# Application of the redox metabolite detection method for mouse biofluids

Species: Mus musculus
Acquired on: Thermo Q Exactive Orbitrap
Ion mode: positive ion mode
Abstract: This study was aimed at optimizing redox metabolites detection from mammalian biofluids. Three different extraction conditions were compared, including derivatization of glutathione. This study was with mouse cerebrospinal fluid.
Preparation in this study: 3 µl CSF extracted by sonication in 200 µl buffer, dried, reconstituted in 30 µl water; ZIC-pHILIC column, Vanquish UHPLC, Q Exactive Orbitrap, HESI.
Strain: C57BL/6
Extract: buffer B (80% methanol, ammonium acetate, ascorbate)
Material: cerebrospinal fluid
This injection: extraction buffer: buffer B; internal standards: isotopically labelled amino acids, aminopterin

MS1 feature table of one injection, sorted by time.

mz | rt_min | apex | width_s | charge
208.081 | 6.77 | 3.5e4 | 32 | -
193.002 | 6.77 | 2.6e4 | 60 | -
187.058 | 6.77 | 2.5e4 | 18 | -
284.294 | 6.77 | 1.7e4 | 14 | -
234.917 | 6.80 | 5.2e4 | 35 | -
140.959 | 6.80 | 2.8e4 | 35 | -
193.159 | 6.80 | 2.4e4 | 35 | -
220.133 | 6.80 | 2.2e4 | 14 | -
75.093 | 6.80 | 2.1e4 | 17 | -
417.238 | 6.80 | 2.0e4 | 21 | -
256.175 | 6.80 | 2.0e4 | 24 | -
368.146 | 6.80 | 2.0e4 | 11 | -
304.205 | 6.80 | 1.9e4 | 8 | -
444.404 | 6.80 | 1.8e4 | 11 | -
74.098 | 6.82 | 4.4e4 | 20 | -
202.119 | 6.82 | 3.8e4 | 24 | -
197.165 | 6.82 | 3.5e4 | 44 | -
160.097 | 6.82 | 3.0e4 | 27 | -
205.082 | 6.82 | 3.0e4 | 24 | -
152.057 | 6.82 | 2.8e4 | 15 | -
405.299 | 6.82 | 2.7e4 | 47 | -
822.752 | 6.82 | 2.4e4 | 26 | -
344.892 | 6.82 | 2.2e4 | 12 | -
234.148 | 6.82 | 2.1e4 | 12 | -
116.071 | 6.82 | 2.1e4 | 14 | -
193.122 | 6.82 | 2.0e4 | 12 | -
874.783 | 6.82 | 1.9e4 | 11 | -
218.113 | 6.85 | 7.6e4 | 23 | -
186.076 | 6.85 | 5.4e4 | 50 | -
148.097 | 6.85 | 4.5e4 | 23 | -
277.237 | 6.85 | 2.6e4 | 14 | -
177.112 | 6.85 | 2.3e4 | 18 | -
252.188 | 6.85 | 2.2e4 | 20 | -
180.159 | 6.85 | 2.0e4 | 27 | -
262.143 | 6.85 | 1.7e4 | 11 | -
752.513 | 6.87 | 2.7e4 | 29 | -
144.175 | 6.87 | 2.7e4 | 38 | -
144.927 | 6.90 | 8.6e4 | 42 | -
304.899 | 6.90 | 3.1e4 | 42 | -
198.974 | 6.90 | 2.3e4 | 14 | -
422.383 | 6.90 | 2.2e4 | 18 | -
400.887 | 6.90 | 2.0e4 | 30 | -
464.143 | 6.90 | 2.0e4 | 26 | -
175.071 | 6.92 | 6.4e4 | 18 | -
127.050 | 6.92 | 5.0e4 | 29 | -
158.045 | 6.92 | 3.6e4 | 20 | -
244.932 | 6.92 | 3.4e4 | 47 | -
125.096 | 6.92 | 2.9e4 | 109 | -
300.201 | 6.92 | 2.2e4 | 29 | -
337.143 | 6.92 | 1.9e4 | 9 | -
168.946 | 6.95 | 3.7e4 | 35 | -
126.055 | 6.95 | 3.6e4 | 133 | -
240.180 | 6.95 | 2.3e4 | 18 | -
663.452 | 6.95 | 2.1e4 | 8 | -
125.038 | 6.97 | 2.8e4 | 60 | -
100.039 | 6.97 | 2.2e4 | 27 | -
382.876 | 6.97 | 1.7e4 | 14 | -
195.038 | 7.00 | 9.8e4 | 23 | -
173.056 | 7.00 | 9.4e4 | 29 | -
322.909 | 7.00 | 3.7e4 | 50 | -
307.113 | 7.00 | 3.3e4 | 30 | -
202.921 | 7.00 | 3.1e4 | 36 | -
229.199 | 7.00 | 2.7e4 | 24 | -
196.126 | 7.00 | 2.5e4 | 17 | -
155.010 | 7.00 | 2.5e4 | 18 | -
186.040 | 7.00 | 2.3e4 | 15 | -
220.081 | 7.00 | 2.1e4 | 18 | -
127.112 | 7.00 | 2.1e4 | 36 | -
198.124 | 7.00 | 1.8e4 | 18 | -
240.109 | 7.02 | 7.4e4 | 23 | -
166.072 | 7.02 | 6.0e4 | 24 | -
217.082 | 7.02 | 4.4e4 | 20 | -
280.150 | 7.02 | 3.8e4 | 20 | -
114.066 | 7.02 | 3.5e4 | 60 | -
143.107 | 7.02 | 3.2e4 | 223 | -
173.092 | 7.02 | 3.0e4 | 21 | -
142.086 | 7.02 | 2.3e4 | 32 | -
195.138 | 7.02 | 2.2e4 | 15 | -
106.086 | 7.02 | 1.9e4 | 14 | -
208.056 | 7.02 | 1.9e4 | 11 | -
145.024 | 7.05 | 9.4e4 | 17 | -
243.170 | 7.05 | 4.9e4 | 18 | -
123.097 | 7.05 | 3.9e4 | 17 | -
273.048 | 7.05 | 3.2e4 | 23 | -
549.412 | 7.05 | 2.7e4 | 35 | -
119.090 | 7.05 | 2.5e4 | 14 | -
275.123 | 7.05 | 2.3e4 | 14 | -
116.016 | 7.05 | 2.2e4 | 20 | -
155.081 | 7.05 | 2.0e4 | 21 | -
214.082 | 7.07 | 4.0e4 | 20 | -
99.055 | 7.07 | 2.7e4 | 109 | -
146.081 | 7.07 | 2.3e4 | 21 | -
340.267 | 7.07 | 2.2e4 | 39 | -
521.381 | 7.10 | 5.1e4 | 78 | -
439.381 | 7.10 | 3.0e4 | 17 | -
168.065 | 7.10 | 2.6e4 | 30 | -
287.221 | 7.10 | 2.3e4 | 36 | -
200.201 | 7.10 | 1.9e4 | 15 | -
72.081 | 7.12 | 9.4e4 | 23 | -
261.108 | 7.12 | 7.1e4 | 21 | -
